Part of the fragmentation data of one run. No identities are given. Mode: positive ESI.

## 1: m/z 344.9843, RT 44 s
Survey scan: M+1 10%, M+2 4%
72.877 63
104.993 999
164.943 67
168.114 63
261.031 206
262.982 283
273.095 70

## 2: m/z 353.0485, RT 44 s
66.012 170
84.024 177
104.993 268
128.954 999

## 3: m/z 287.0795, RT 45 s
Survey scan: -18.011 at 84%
54.932 97
62.983 98
104.993 137
128.954 102
141.873 105
199.218 108
204.993 209
227.022 999
227.041 376
227.061 108
228.981 110
229.000 487
247.013 230

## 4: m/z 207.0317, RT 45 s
64.978 324
142.035 368
143.036 999
161.047 556

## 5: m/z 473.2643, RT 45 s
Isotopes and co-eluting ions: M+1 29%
59.061 999

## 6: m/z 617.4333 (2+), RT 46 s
116.536 993
129.832 791
239.609 921
1214.299 999

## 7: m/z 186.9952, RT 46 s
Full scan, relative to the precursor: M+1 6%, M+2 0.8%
104.993 999

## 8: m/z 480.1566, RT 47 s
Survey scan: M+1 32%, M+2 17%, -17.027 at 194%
91.058 745
174.906 803
358.363 999
451.550 816

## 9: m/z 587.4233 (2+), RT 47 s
89.060 765
93.914 742
117.172 730
119.610 763
539.349 810
745.688 999

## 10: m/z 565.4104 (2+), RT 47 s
79.888 718
89.060 898
99.470 935
129.707 999
217.599 974
351.974 828
547.099 957
617.640 974
705.164 937
706.957 939
761.357 846
878.897 944

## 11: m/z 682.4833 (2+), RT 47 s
108.100 778
112.380 753
229.251 699
354.519 999
510.048 798
631.386 772
672.240 846
684.958 990
838.018 807
987.138 828

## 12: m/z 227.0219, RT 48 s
62.983 999
72.023 96
82.949 99
121.016 488
139.027 280
144.032 751
162.043 452
163.064 326
181.075 325
227.022 444

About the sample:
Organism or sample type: Homo sapiens
Mass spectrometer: Thermo Scientific Q Exactive Orbitrap
Sample: time: 1 month after transplantation; treatment: intracerebroventricular transplantation of allogeneic neural stem cells; material: cerebrospinal fluid; clinical group: secondary progressive multiple sclerosis; method: lipidomics positive mode; time group: FU1
Dataset: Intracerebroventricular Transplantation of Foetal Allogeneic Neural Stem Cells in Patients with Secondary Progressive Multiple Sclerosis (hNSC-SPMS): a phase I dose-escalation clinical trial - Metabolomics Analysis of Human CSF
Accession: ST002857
